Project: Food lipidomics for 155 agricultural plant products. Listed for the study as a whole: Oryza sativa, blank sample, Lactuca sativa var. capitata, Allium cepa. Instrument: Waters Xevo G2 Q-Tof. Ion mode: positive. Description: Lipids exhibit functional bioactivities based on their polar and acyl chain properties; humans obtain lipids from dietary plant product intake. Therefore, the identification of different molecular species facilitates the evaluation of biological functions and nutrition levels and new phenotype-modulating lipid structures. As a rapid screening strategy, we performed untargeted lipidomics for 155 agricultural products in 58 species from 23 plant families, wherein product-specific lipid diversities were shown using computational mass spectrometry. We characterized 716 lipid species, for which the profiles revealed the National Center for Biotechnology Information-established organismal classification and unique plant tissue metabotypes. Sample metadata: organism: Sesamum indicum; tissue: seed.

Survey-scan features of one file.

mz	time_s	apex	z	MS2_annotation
163.135	21	1.8e3	-
146.982	22	5.3e3	-
244.193	23	2.0e3	-
226.183	24	2.9e3	-
228.198	26	6.4e3	-
223.099	27	2.0e3	-
177.056	28	7.0e3	1
149.025	28	2.5e3	-
144.984	30	1.0e4	-
337.108	33	9.1e3	1
185.061	33	2.7e3	-
233.083	34	1.7e4	1
355.117	34	2.1e3	-
372.145	34	7.7e3	1
203.072	37	6.4e3	1
173.061	38	7.9e3	1
135.046	39	3.8e3	-
415.212	41	1.6e4	1
473.264	41	2.5e3	-
432.238	41	7.9e3	1
370.104	41	1.7e3	-
138.033	44	3.4e3	-
190.961	49	1.9e3	-
190.959	59	2.0e3	-
188.958	66	2.2e3	-
221.117	68	1.7e3	-
203.106	68	1.7e3	-
171.150	70	2.0e3	-
200.201	76	1.9e4	1
267.171	78	3.4e3	1
205.087	79	2.5e3	-
149.023	79	4.9e3	1
279.158	80	6.5e3	1
149.931	82	2.4e3	-
279.232	89	3.1e3	1
318.299	90	3.4e3	1
188.958	90	2.0e3	-
171.149	90	2.3e3	-
277.216	90	3.0e3	-
190.959	91	1.8e3	-
295.226	91	7.9e3	-
520.339	100	3.2e4	1	LPC 18:2, C26H50NO7P [M+H]+
190.958	104	2.0e3	-
297.242	105	4.4e3	1
279.231	106	3.3e3	-
170.131	106	2.3e3	-
331.284	107	2.4e3	-
313.272	108	2.4e3	-
487.299	111	3.2e3	1
504.323	111	2.1e4	1
228.234	111	2.1e3	-
172.134	113	1.7e3	-
496.339	114	1.2e4	1	LPC 16:0, C24H50NO7P [M+H]+
522.353	115	3.4e3	-
522.355	121	3.3e4	1	LPC 18:1, C26H52NO7P [M+H]+
275.260	122	1.8e3	-
146.980	124	2.0e3	-
480.306	124	2.0e3	-
190.957	124	2.0e3	-
480.315	124	1.6e3	-
336.325	127	7.0e3	-
228.195	128	2.0e3	-
255.231	129	1.1e4	1
566.381	130	5.7e5	1
588.363	130	9.1e3	1
624.437	130	2.7e3	-
604.335	130	2.0e3	-
352.321	132	4.0e3	1
171.147	137	2.3e3	-
337.273	139	2.7e3	-
356.283	139	2.0e3	-
377.265	140	8.2e3	1
372.310	140	1.0e4	1
263.236	140	4.4e3	1
373.308	140	2.7e3	-
355.283	140	9.0e3	1
524.370	144	1.0e4	1	LPC 18:0, C26H54NO7P [M+H]+
256.262	145	1.1e4	1
188.959	145	1.6e3	-
146.976	147	1.7e3	-
354.335	149	1.8e3	-
171.149	150	2.6e3	1
188.957	152	2.1e3	-
271.273	155	2.2e3	-
188.958	156	1.8e3	-
357.299	160	6.8e3	1
379.279	160	4.2e3	1
374.325	160	3.4e3	1
339.288	160	1.7e3	-
171.146	161	1.7e3	-
190.958	161	2.0e3	-
170.129	161	2.8e3	-
283.262	162	2.6e3	1
147.931	164	2.9e3	-
149.931	164	2.4e3	-
298.274	165	3.2e3	-
190.961	165	2.1e3	-
444.380	166	2.6e3	-
188.958	166	2.6e3	-
244.191	166	1.9e3	-
228.195	166	1.4e4	-
173.132	166	2.2e3	1
171.149	168	1.9e3	1
384.347	170	2.1e3	-
391.283	170	2.2e3	-
384.341	171	2.1e3	-
228.195	175	9.5e3	1
244.188	175	3.9e3	-
284.293	176	1.8e4	1
310.309	180	3.3e3	1
401.331	183	1.7e3	-
171.149	184	2.0e3	-
228.196	185	1.7e3	-
336.325	188	4.9e3	1
436.339	191	2.1e3	-
422.323	191	2.0e3	-
149.023	192	1.0e4	1
413.265	192	6.2e3	1
798.584	192	3.7e3	1
449.337	192	3.6e3	-
429.240	192	2.2e3	1
261.149	192	2.1e3	1
391.283	193	1.2e5	1
279.159	193	7.4e3	-
167.034	193	3.3e3	-
371.314	195	1.1e4	1
395.367	195	2.8e3	-
592.457	196	6.2e3	1
597.415	196	3.6e3	1
620.508	197	1.6e3	-
383.364	201	2.6e3	-
580.457	202	6.9e3	1
585.416	202	3.3e3	1
592.458	203	3.3e3	1
312.326	203	2.0e3	-
597.414	204	2.5e3	-
171.149	205	1.7e3	-
338.341	206	2.6e5	1	C22H44NO+
360.324	206	6.7e3	-
594.472	210	2.2e4	1
397.383	210	9.7e3	-
599.429	210	9.0e3	1
477.368	212	2.0e3	-
419.315	213	5.6e4	1
441.296	214	2.4e3	1
444.405	214	2.1e3	-
399.346	217	1.5e4	1
416.372	217	2.9e3	1
433.330	221	4.8e3	1
877.559	222	5.2e3	-
415.353	224	1.8e3	-
415.360	225	2.1e3	-
431.352	227	1.2e4	-
340.358	228	8.1e3	-
366.371	229	6.1e3	-
852.554	230	5.9e4	1	PI 34:2, C43H79O13P [M+NH4]+
835.528	230	1.6e4	1	C43H79O13P [M+H]+
780.547	230	9.5e3	1
575.502	230	7.5e3	-
857.515	230	5.4e3	-
943.422	230	2.7e3	-
941.428	230	2.1e3	-
857.507	231	6.4e3	-
878.572	233	9.0e3	-
879.555	233	2.2e3	-
427.378	235	3.7e4	1
472.436	235	3.1e4	1
437.399	235	9.7e3	1
455.409	235	9.5e3	-
433.332	235	7.3e3	-
497.456	235	5.2e3	-
485.431	235	3.4e3	-
932.797	235	2.8e3	-
447.347	236	4.8e4	1
444.405	236	9.6e3	-
764.540	236	2.7e3	-
728.520	237	2.0e3	1
756.550	239	6.7e3	-
170.129	239	2.8e3	-
958.647	240	2.6e3	1
804.548	241	6.8e3	1
782.567	242	4.1e5	1
840.619	242	4.5e3	1
854.571	243	1.2e4	1
837.546	243	3.7e3	-
859.524	244	2.0e3	1
411.361	246	1.9e3	-
740.520	247	4.3e4	1	PE 36:4, C41H74NO8P [M+H]+
447.347	247	1.4e4	1
762.502	247	3.7e3	-
732.552	249	3.4e3	1
650.534	249	1.9e3	-
880.590	250	1.3e4	1	PI 36:2, C45H83O13P [M+NH4]+
863.558	251	2.4e3	-
885.531	251	2.2e3	-
758.566	253	3.2e5	1	PC 34:2, C42H80NO8P [M+H]+
780.547	253	6.0e3	1
816.620	253	4.3e3	-
399.358	254	7.8e3	1
416.364	255	3.3e4	1
